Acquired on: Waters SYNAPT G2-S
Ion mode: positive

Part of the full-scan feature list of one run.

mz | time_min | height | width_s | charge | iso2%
367.207 | 8.32 | 1.0e3 | 5 | - | -
926.106 | 8.43 | 5.7e2 | 6 | - | -
280.095 | 8.46 | 8.4e2 | 21 | - | -
236.166 | 8.52 | 6.7e2 | 34 | - | -
666.137 | 8.65 | 9.8e2 | 9 | 2 | -
399.215 | 8.66 | 7.0e2 | 40 | - | -
236.166 | 8.73 | 5.8e2 | 7 | - | -
431.274 | 8.73 | 7.8e2 | 5 | - | -
385.236 | 8.77 | 4.8e2 | 4 | - | -
759.224 | 8.83 | 4.8e2 | 9 | - | -
922.253 | 8.88 | 8.1e5 | 9 | 1 | 13
461.630 | 8.88 | 2.1e5 | 13 | 2 | -
384.563 | 8.88 | 1.1e5 | 11 | 2 | -
415.261 | 8.88 | 9.0e4 | 7 | 1 | -
768.118 | 8.88 | 8.2e4 | 11 | 1 | 9
428.034 | 8.88 | 6.8e4 | 11 | 1 | 2
155.143 | 8.88 | 2.4e4 | 11 | 1 | -
313.193 | 8.88 | 2.0e4 | 9 | 1 | -
508.000 | 8.88 | 1.7e4 | 13 | 1 | -
261.125 | 8.88 | 1.2e4 | 13 | 1 | -
480.604 | 8.88 | 8.2e3 | 14 | 2 | -
136.062 | 8.88 | 7.9e3 | 12 | - | -
517.208 | 8.88 | 3.5e3 | 12 | 1 | -
375.557 | 8.88 | 2.7e3 | 12 | - | -
452.624 | 8.88 | 2.7e3 | 9 | - | -
95.085 | 8.88 | 2.4e3 | 9 | - | -
81.070 | 8.88 | 2.0e3 | 9 | - | -
691.089 | 8.88 | 1.0e3 | 14 | - | -
71.085 | 8.88 | 9.7e2 | 7 | - | -
750.108 | 8.88 | 8.3e2 | 12 | - | -
944.234 | 8.92 | 2.6e4 | 15 | 1 | 12
159.058 | 8.92 | 7.8e3 | 9 | - | -
341.091 | 8.92 | 6.6e3 | 9 | - | -
410.023 | 8.92 | 5.0e3 | 12 | - | -
495.226 | 8.92 | 4.3e3 | 12 | 1 | -
941.225 | 8.92 | 3.9e3 | 13 | 2 | -
513.236 | 8.92 | 3.2e3 | 9 | - | -
472.619 | 8.92 | 2.8e3 | 25 | 2 | -
592.057 | 8.92 | 2.7e3 | 12 | - | -
936.266 | 8.92 | 2.1e3 | 6 | - | -
